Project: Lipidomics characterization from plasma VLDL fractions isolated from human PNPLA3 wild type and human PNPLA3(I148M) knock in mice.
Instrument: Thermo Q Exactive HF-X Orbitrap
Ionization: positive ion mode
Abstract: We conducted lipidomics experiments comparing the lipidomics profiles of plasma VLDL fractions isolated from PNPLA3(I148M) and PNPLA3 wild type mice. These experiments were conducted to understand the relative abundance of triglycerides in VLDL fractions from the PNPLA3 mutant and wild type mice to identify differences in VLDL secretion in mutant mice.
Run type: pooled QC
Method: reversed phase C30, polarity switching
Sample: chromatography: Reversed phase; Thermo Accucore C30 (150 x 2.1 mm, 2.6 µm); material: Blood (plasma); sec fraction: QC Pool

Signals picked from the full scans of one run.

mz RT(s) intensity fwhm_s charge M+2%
241.129 1271 3.9e5 4 - -
212.188 1271 3.7e5 5 - -
280.096 1271 3.7e5 4 - -
569.540 1271 3.2e5 5 - -
207.160 1271 3.2e5 13 - -
272.969 1271 2.8e5 22 - -
870.829 1271 2.7e5 5 - -
295.187 1271 2.6e5 22 - -
319.284 1271 2.6e5 16 - -
212.444 1271 2.4e5 2 - -
615.618 1271 2.2e5 18 - -
648.628 1271 6.9e5 17 - -
827.784 1271 6.6e5 6 - -
221.139 1271 4.0e5 42 - -
637.623 1271 3.9e5 8 - -
937.804 1271 3.9e5 8 - -
393.332 1271 3.7e5 28 - -
686.656 1271 3.1e5 12 - -
212.439 1271 3.0e5 3 - -
633.629 1271 2.6e5 2 - -
279.105 1272 5.7e5 3 - -
351.329 1272 4.3e5 19 - -
587.587 1272 3.4e5 21 - -
752.520 1272 3.1e5 16 - -
338.217 1272 2.9e5 9 - -
359.167 1272 4.3e5 17 - -
667.613 1272 4.2e5 11 - -
914.854 1272 3.5e5 4 - -
336.325 1272 3.3e5 8 - -
281.121 1272 3.0e5 4 - -
207.194 1272 2.5e5 4 - -
987.910 1272 5.9e5 4 - -
921.814 1272 5.1e5 5 - -
255.181 1272 3.3e5 152 - -
213.098 1272 3.3e5 61 - -
364.304 1272 3.2e5 6 - -
908.973 1272 2.6e5 2 - -
225.059 1273 6.2e5 8 - -
339.051 1273 3.8e5 13 - -
227.211 1273 3.4e5 33 - -
665.598 1273 3.1e5 20 - -
408.368 1273 6.4e5 527 - -
225.452 1273 5.2e5 7 - -
963.906 1273 4.8e5 16 - -
977.833 1273 4.8e5 11 - -
229.154 1273 4.5e5 13 - -
827.710 1273 4.3e5 4 - -
301.487 1273 3.9e5 9 - -
203.139 1273 2.6e5 20 - -
339.138 1273 2.6e5 4 - -
967.839 1274 5.5e5 2 - -
956.826 1274 4.9e5 4 - -
893.791 1274 4.7e5 5 - -
912.800 1274 4.2e5 3 - -
227.175 1274 3.8e5 18 - -
223.191 1274 3.2e5 14 - -
268.176 1274 3.1e5 4 - -
301.162 1274 2.9e5 7 - -
683.656 1274 6.0e5 14 - -
211.096 1274 4.6e5 8 - -
232.112 1274 4.1e5 20 - -
729.758 1274 3.8e5 4 - -
363.310 1274 3.8e5 13 - -
290.233 1274 3.4e5 4 - -
729.656 1275 4.2e5 32 - -
910.784 1275 3.8e5 4 - -
202.138 1275 3.0e5 9 - -
300.201 1275 2.7e5 3 - -
578.521 1275 5.1e5 6 - -
700.605 1275 4.6e5 12 - -
603.533 1275 4.0e5 7 - -
614.483 1275 4.0e5 63 - -
592.567 1275 3.3e5 25 - -
224.175 1275 3.3e5 15 - -
993.781 1275 3.3e5 5 - -
229.165 1275 2.7e5 3 - -
576.506 1276 6.9e5 5 - -
915.816 1276 4.4e5 10 - -
279.093 1276 4.3e5 17 - -
301.491 1276 4.0e5 4 - -
364.342 1276 4.0e5 361 - -
235.130 1276 2.7e5 29 - -
620.617 1276 5.3e5 8 - -
875.258 1276 4.6e5 3 - -
512.300 1276 4.1e5 4 - -
213.098 1276 3.5e5 9 - -
248.135 1276 3.2e5 36 - -
276.119 1276 2.8e5 16 - -
227.070 1276 2.6e5 3 - -
602.522 1277 6.9e5 7 - -
243.108 1277 5.7e5 7 - -
587.587 1277 5.2e5 25 - -
483.408 1277 4.3e5 74 - -
959.843 1277 3.6e5 4 - -
535.501 1277 4.6e5 15 - -
212.439 1277 3.8e5 5 - -
556.441 1277 2.8e5 6 - -
573.571 1277 2.7e5 13 - -
409.254 1278 3.5e5 126 - -
338.217 1278 3.1e5 4 - -
